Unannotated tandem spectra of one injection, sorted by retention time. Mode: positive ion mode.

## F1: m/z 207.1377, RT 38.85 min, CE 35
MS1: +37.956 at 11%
[189.1025 1.00]
[149.0361 0.54]
[161.1581 0.27]
[165.0398 0.20]
[179.1115 0.18]
[151.1235 0.18]
[123.0612 0.12]
[147.1118 0.11]
[137.0826 0.08]
[163.0111 0.07]
[121.0078 0.06]
[171.1658 0.05]
[119.0499 0.05]
[107.0775 0.03]
[135.1193 0.03]
[133.0906 0.03]
[144.9954 0.02]
[94.9961 0.02]

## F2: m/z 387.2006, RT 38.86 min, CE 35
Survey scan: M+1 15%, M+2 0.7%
[207.0149 1.00]
[368.9363 0.40]
[224.9107 0.30]
[189.0583 0.10]
[149.0742 0.09]
[161.0141 0.05]
[119.0440 0.02]

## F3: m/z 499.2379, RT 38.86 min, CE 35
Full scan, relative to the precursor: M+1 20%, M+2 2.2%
[481.1259 1.00]
[335.1196 0.47]
[338.9979 0.31]
[320.7971 0.29]
[306.2395 0.25]
[193.0641 0.23]
[353.0497 0.22]
[319.0970 0.21]
[322.9771 0.18]
[352.1521 0.17]
[463.2514 0.15]
[161.0954 0.15]
[412.2940 0.13]
[289.1928 0.12]
[276.9664 0.11]
[336.7568 0.10]
[367.1520 0.09]
[455.3884 0.09]
[307.1817 0.09]
[482.3648 0.08]
[245.1906 0.08]
[445.4303 0.08]

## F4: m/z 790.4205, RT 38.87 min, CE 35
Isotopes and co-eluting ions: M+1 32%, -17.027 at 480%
[772.4894 1.00]
[756.2581 0.77]
[476.4351 0.71]
[773.2044 0.70]
[736.4401 0.67]
[454.0686 0.56]
[679.6876 0.45]
[536.0909 0.42]
[728.3374 0.39]
[287.2499 0.37]
[744.8345 0.34]
[289.1869 0.28]
[403.3349 0.28]
[638.0489 0.25]
[521.3395 0.23]
[603.5886 0.23]
[628.2861 0.22]
[342.3173 0.22]
[683.8066 0.22]
[731.5698 0.21]
[651.6922 0.21]
[301.0734 0.20]

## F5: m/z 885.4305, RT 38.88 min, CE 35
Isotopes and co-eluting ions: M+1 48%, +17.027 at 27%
[849.4522 1.00]
[867.4163 0.76]
[778.7293 0.74]
[366.1993 0.58]
[384.3144 0.50]
[866.5479 0.44]
[848.3389 0.39]
[873.1104 0.38]
[528.4138 0.37]
[823.6450 0.29]
[486.2390 0.27]
[547.3754 0.25]
[600.9212 0.24]
[529.4001 0.23]
[385.3934 0.20]
[673.9620 0.20]
[809.6045 0.19]
[831.2125 0.19]
[839.5854 0.19]
[503.0396 0.18]
[489.2276 0.18]
[813.4433 0.17]

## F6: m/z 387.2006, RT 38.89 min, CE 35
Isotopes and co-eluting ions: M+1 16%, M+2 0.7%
[207.0582 1.00]
[224.9695 0.21]
[369.3016 0.12]
[189.1673 0.11]
[149.0975 0.09]
[161.1586 0.04]
[147.0428 0.03]
[163.0580 0.02]
[165.0882 0.02]

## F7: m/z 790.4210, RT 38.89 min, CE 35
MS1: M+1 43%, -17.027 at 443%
[624.4733 1.00]
[710.6843 0.87]
[286.9458 0.78]
[744.2671 0.72]
[442.2252 0.70]
[773.0761 0.53]
[288.1934 0.49]
[524.3723 0.46]
[757.4034 0.45]
[772.2339 0.36]
[578.3033 0.33]
[588.8928 0.33]
[756.6991 0.30]
[412.1617 0.27]
[613.5441 0.27]
[727.9284 0.25]
[472.0493 0.21]
[453.5169 0.19]
[759.0878 0.18]
[708.0984 0.14]
[703.3602 0.14]
[604.5692 0.11]

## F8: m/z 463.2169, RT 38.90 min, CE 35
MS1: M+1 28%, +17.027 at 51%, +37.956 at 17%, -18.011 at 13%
[419.2539 1.00]
[301.1368 0.56]
[300.1036 0.23]
[445.3748 0.15]
[444.3964 0.11]
[331.1347 0.10]
[382.8382 0.10]
[382.0493 0.07]
[375.3832 0.05]
[211.1026 0.05]
[265.0499 0.03]
[168.9410 0.03]
[380.7371 0.03]
[426.8629 0.03]
[373.2434 0.03]
[283.1812 0.03]
[287.1325 0.02]
[151.1691 0.02]
[433.3186 0.02]

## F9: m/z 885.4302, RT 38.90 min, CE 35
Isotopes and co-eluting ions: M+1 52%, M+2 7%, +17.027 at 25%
[867.1321 1.00]
[384.1189 0.54]
[849.3428 0.30]
[367.2501 0.28]
[831.3702 0.25]
[874.3806 0.24]
[546.5508 0.19]
[782.4526 0.18]
[800.0186 0.15]
[718.5760 0.15]
[801.7484 0.14]
[529.4526 0.14]
[532.3934 0.14]
[552.4111 0.11]
[450.2911 0.10]
[813.5767 0.10]
[856.4311 0.10]
[821.5253 0.09]
[587.7955 0.09]
[837.0030 0.09]
[840.7107 0.09]
[413.2947 0.09]

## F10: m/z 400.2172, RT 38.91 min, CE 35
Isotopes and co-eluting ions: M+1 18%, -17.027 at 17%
[382.4015 1.00]
[294.8681 0.52]
[258.9025 0.29]
[383.3235 0.29]
[135.1631 0.25]
[391.0987 0.22]
[355.6839 0.21]
[251.0040 0.20]
[365.1872 0.20]
[309.8311 0.17]
[301.1495 0.17]
[221.0704 0.15]
[258.0724 0.14]
[249.1841 0.14]
[359.4020 0.13]
[340.0810 0.12]
[237.9403 0.11]
[220.0171 0.09]
[313.3170 0.09]
[371.3625 0.08]
[316.0233 0.08]
[227.1103 0.08]

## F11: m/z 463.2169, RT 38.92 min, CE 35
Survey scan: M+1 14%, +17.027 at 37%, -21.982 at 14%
[419.3095 1.00]
[301.2236 0.52]
[300.0737 0.30]
[445.2957 0.29]
[374.1945 0.25]
[382.3111 0.23]
[374.8362 0.12]
[444.1354 0.10]
[331.1799 0.08]
[211.1213 0.05]
[418.2241 0.04]
[265.1426 0.04]
[283.1555 0.04]
[453.4221 0.04]
[308.1241 0.03]
[151.1209 0.03]
[315.1889 0.03]
[206.9774 0.03]
[295.1468 0.03]
[287.1248 0.02]
[408.3458 0.02]
[342.2663 0.02]

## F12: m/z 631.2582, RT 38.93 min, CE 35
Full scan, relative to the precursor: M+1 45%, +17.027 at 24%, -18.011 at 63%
[612.3890 1.00]
[498.3939 1.00]
[468.1726 0.93]
[613.3478 0.84]
[583.9595 0.67]
[455.3414 0.54]
[469.3217 0.52]
[587.4374 0.33]
[497.2248 0.29]
[564.5820 0.27]
[501.3430 0.24]
[619.1940 0.23]
[551.2032 0.18]
[614.4258 0.18]
[323.1141 0.17]
[594.3081 0.17]
[335.1935 0.15]
[249.2077 0.13]
[183.1504 0.13]
[387.2457 0.13]
[499.3571 0.12]
[274.2854 0.11]

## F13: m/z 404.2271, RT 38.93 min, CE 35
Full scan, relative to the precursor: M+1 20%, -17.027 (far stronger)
[323.2661 1.00]
[338.2982 0.72]
[156.0559 0.69]
[386.2840 0.26]
[339.2415 0.23]
[211.0655 0.22]
[360.3154 0.20]
[301.2283 0.19]
[344.2035 0.18]
[314.2931 0.17]
[294.0643 0.15]
[359.3522 0.15]
[207.0481 0.13]
[235.2110 0.10]
[395.3409 0.09]
[318.2209 0.07]
[149.0465 0.07]
[188.9807 0.06]
[257.2612 0.06]
[324.6953 0.05]
[385.4679 0.05]
[249.0330 0.05]

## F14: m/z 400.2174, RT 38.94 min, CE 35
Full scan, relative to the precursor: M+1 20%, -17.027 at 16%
[382.2623 1.00]
[294.8976 0.74]
[382.8967 0.23]
[357.3419 0.14]
[238.2419 0.12]
[250.7350 0.10]
[343.2708 0.10]
[259.2468 0.09]
[363.9426 0.09]
[319.0533 0.08]
[386.3803 0.08]
[390.7263 0.08]
[257.8061 0.08]
[372.1078 0.07]
[152.0218 0.07]
[134.1271 0.07]
[341.1548 0.06]
[340.0978 0.06]
[326.0967 0.06]
[310.0345 0.05]
[356.1319 0.05]
[271.1331 0.05]

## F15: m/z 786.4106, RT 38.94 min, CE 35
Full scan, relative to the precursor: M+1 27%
[712.2271 1.00]
[624.0773 0.89]
[601.8691 0.79]
[747.6157 0.76]
[742.7076 0.65]
[748.3441 0.60]
[671.0058 0.53]
[741.8336 0.52]
[341.2317 0.51]
[654.3989 0.48]
[727.4343 0.44]
[400.2895 0.36]
[769.6428 0.35]
[566.2618 0.34]
[686.7499 0.33]
[635.9926 0.33]
[684.5068 0.32]
[661.8737 0.32]
[768.4347 0.31]
[554.1044 0.30]
[770.6479 0.29]
[519.3274 0.29]

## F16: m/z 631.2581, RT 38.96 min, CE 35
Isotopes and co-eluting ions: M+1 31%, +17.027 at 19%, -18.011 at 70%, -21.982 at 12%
[468.2773 1.00]
[498.2525 0.58]
[455.3837 0.57]
[613.3275 0.50]
[612.3635 0.49]
[469.4106 0.37]
[497.1990 0.34]
[587.3752 0.32]
[496.3745 0.21]
[527.5125 0.15]
[439.7231 0.14]
[569.9355 0.13]
[316.1719 0.13]
[565.7465 0.12]
[501.1712 0.12]
[410.4528 0.12]
[606.4870 0.12]
[288.1790 0.11]
[620.9284 0.10]
[438.1417 0.10]
[597.1927 0.10]
[600.0242 0.10]

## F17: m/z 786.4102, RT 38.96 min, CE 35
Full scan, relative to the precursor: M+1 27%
[462.3472 1.00]
[750.4237 0.74]
[610.2949 0.63]
[768.2110 0.54]
[594.4136 0.52]
[602.3681 0.50]
[440.3393 0.48]
[708.7419 0.45]
[298.1168 0.42]
[468.1660 0.36]
[706.3579 0.32]
[742.2056 0.28]
[433.2133 0.28]
[581.6653 0.27]
[421.8978 0.27]
[720.4019 0.27]
[527.1116 0.22]
[603.4433 0.22]
[700.4211 0.20]
[564.3065 0.19]
[435.2570 0.19]
[457.2668 0.14]

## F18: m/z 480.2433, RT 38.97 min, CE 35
[462.2555 1.00]
[436.1784 0.95]
[359.1834 0.94]
[318.2168 0.80]
[317.2391 0.29]
[341.1920 0.22]
[315.1730 0.19]
[434.2264 0.14]
[442.6913 0.14]
[146.1807 0.13]
[470.8554 0.12]
[327.2570 0.12]
[420.3489 0.12]
[282.0526 0.11]
[276.1707 0.11]
[237.2782 0.11]
[444.7889 0.11]
[299.9491 0.09]
[255.0608 0.09]
[458.0122 0.09]
[235.0239 0.08]
[291.2263 0.08]

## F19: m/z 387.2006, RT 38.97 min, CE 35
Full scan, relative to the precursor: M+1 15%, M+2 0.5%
[227.1003 1.00]
[209.0421 0.94]
[371.1576 0.69]
[191.1726 0.29]
[369.9181 0.21]
[207.0844 0.19]
[345.3591 0.15]
[329.2703 0.13]
[149.0784 0.11]
[353.2078 0.09]
[181.0212 0.08]
[225.7749 0.08]
[361.1157 0.08]
[169.0659 0.07]
[162.9896 0.06]
[189.0874 0.06]
[357.0298 0.06]
[257.3019 0.06]
[371.9295 0.05]
[343.3505 0.05]
[259.2548 0.05]
[308.2272 0.04]

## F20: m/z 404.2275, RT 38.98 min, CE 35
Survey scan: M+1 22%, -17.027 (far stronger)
[323.1778 1.00]
[156.1144 0.82]
[338.1523 0.65]
[386.2129 0.44]
[360.1888 0.34]
[339.0423 0.32]
[207.1367 0.30]
[301.1567 0.29]
[395.2536 0.24]
[289.1251 0.20]
[294.2078 0.19]
[314.2195 0.18]
[344.3626 0.15]
[359.0973 0.14]
[189.1984 0.13]
[318.0975 0.12]
[211.0695 0.11]
[395.9456 0.10]
[249.0857 0.10]
[368.1687 0.08]
[369.0515 0.08]
[292.3052 0.07]

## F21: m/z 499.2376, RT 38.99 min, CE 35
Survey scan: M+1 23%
[308.1010 1.00]
[482.2718 0.37]
[380.2140 0.17]
[162.0503 0.15]
[143.9911 0.09]
[204.1850 0.06]
[324.1353 0.05]
[179.0826 0.04]
[306.2111 0.03]
[338.1418 0.03]
[464.4387 0.02]

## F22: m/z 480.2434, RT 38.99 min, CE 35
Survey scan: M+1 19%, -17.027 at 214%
[359.0790 1.00]
[436.2723 0.88]
[318.2682 0.85]
[462.1924 0.74]
[341.2167 0.37]
[300.2093 0.36]
[317.1470 0.26]
[398.9139 0.23]
[470.7947 0.21]
[434.1934 0.20]
[463.2480 0.17]
[323.1217 0.16]
[435.4350 0.12]
[178.9698 0.11]
[299.1578 0.10]
[161.1880 0.09]
[417.4070 0.09]
[315.1477 0.09]
[426.1033 0.09]
[193.1406 0.09]
[329.1890 0.08]
[399.6683 0.08]

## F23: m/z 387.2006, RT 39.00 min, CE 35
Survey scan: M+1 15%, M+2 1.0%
[209.1213 1.00]
[227.0332 0.91]
[371.3438 0.73]
[345.2534 0.25]
[370.6694 0.21]
[191.2009 0.19]
[257.2715 0.16]
[353.2792 0.16]
[208.0943 0.15]
[149.0259 0.14]
[169.1854 0.13]
[343.1258 0.11]
[189.1147 0.10]
[163.1105 0.10]
[207.1361 0.10]
[225.8996 0.08]
[347.0920 0.07]
[329.2431 0.06]
[359.1258 0.06]
[379.7227 0.06]
[181.1991 0.05]
[222.1261 0.05]

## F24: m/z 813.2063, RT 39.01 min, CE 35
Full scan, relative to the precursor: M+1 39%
[651.2141 1.00]
[271.0441 0.84]
[698.4963 0.82]
[518.8906 0.64]
[681.2682 0.53]
[795.4799 0.52]
[433.1580 0.50]
[788.9860 0.46]
[794.6154 0.46]
[595.3395 0.45]
[656.0728 0.36]
[379.2541 0.32]
[740.0981 0.32]
[642.3314 0.31]
[753.8151 0.30]
[680.3245 0.30]
[776.8516 0.25]
[475.2781 0.24]
[748.3062 0.23]
[777.5099 0.23]
[682.9119 0.23]
[679.4167 0.22]

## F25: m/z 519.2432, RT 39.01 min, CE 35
[271.1268 1.00]
[501.3210 0.27]
[502.2432 0.14]
[343.4043 0.13]
[433.1087 0.09]
[387.2756 0.07]
[357.2811 0.07]
[459.0927 0.06]
[461.7863 0.06]
[406.7580 0.06]
[380.2844 0.06]
[296.9395 0.05]
[405.6882 0.05]
[457.4595 0.04]
[414.2436 0.04]
[430.7147 0.04]
[483.3549 0.04]
[491.4932 0.04]
[510.0181 0.04]
[364.9570 0.04]
[309.1547 0.04]
[206.9294 0.04]

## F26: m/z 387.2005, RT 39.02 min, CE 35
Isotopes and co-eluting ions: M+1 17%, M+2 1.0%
[370.1577 1.00]
[208.1640 0.47]
[222.1953 0.43]
[369.1451 0.42]
[207.0749 0.37]
[371.2464 0.31]
[344.1920 0.25]
[329.7225 0.23]
[190.1328 0.11]
[288.1137 0.11]
[225.1496 0.10]
[226.0803 0.10]
[356.2478 0.10]
[353.2121 0.08]
[213.2276 0.08]
[150.1001 0.08]
[116.0026 0.07]
[316.0720 0.07]
[351.4072 0.06]
[294.3001 0.06]
[352.1917 0.05]
[148.9517 0.05]

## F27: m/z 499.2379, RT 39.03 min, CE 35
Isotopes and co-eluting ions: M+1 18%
[308.0898 1.00]
[482.2066 0.35]
[380.2064 0.19]
[162.0760 0.14]
[144.0954 0.07]
[178.9585 0.05]
[204.1056 0.05]
[306.1090 0.04]
[324.0355 0.04]
[192.9513 0.02]
[464.3952 0.02]

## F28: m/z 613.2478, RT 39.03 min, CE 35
[594.1884 1.00]
[481.1390 0.86]
[595.1843 0.81]
[437.2407 0.36]
[550.6222 0.26]
[473.4723 0.24]
[430.1821 0.23]
[431.4250 0.22]
[425.0623 0.21]
[523.2119 0.20]
[451.3303 0.19]
[415.3196 0.19]
[524.2359 0.18]
[568.4296 0.17]
[576.3057 0.17]
[558.3295 0.16]
[449.7469 0.16]
[577.2729 0.15]
[464.2753 0.15]
[514.8153 0.15]
[387.3796 0.14]
[596.1313 0.14]

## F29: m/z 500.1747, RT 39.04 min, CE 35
[308.0614 1.00]
[482.2753 0.38]
[380.0939 0.21]
[162.0493 0.15]
[481.3289 0.07]
[144.0942 0.06]
[179.1187 0.06]
[204.0595 0.05]
[324.1564 0.05]
[306.1851 0.04]
[464.3031 0.03]
[320.2578 0.02]
[335.1151 0.02]
[288.2093 0.02]

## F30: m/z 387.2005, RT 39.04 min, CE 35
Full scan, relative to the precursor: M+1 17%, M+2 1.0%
[227.1051 1.00]
[209.0590 0.97]
[371.1989 0.80]
[191.1999 0.28]
[353.0977 0.14]
[344.9601 0.12]
[180.9818 0.08]
[372.2516 0.08]
[343.2989 0.07]
[169.0736 0.06]
[189.0986 0.06]
[357.2138 0.06]
[141.0368 0.05]
[368.2474 0.05]
[222.2466 0.05]
[151.0707 0.05]
[207.1697 0.04]
[327.2094 0.04]
[380.3273 0.04]
[235.1087 0.04]
[291.0712 0.04]
[335.0594 0.04]

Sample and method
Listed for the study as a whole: Petroselinum crispum, blank sample
Mass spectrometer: LTQ-FT (Thermo Fisher Scientific)
Run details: treatment: cultivation shelf grown; organism: Petroselinum crispum; tissue: shoot; cultivar: Paramount
Data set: LC-MS analysis of parsley
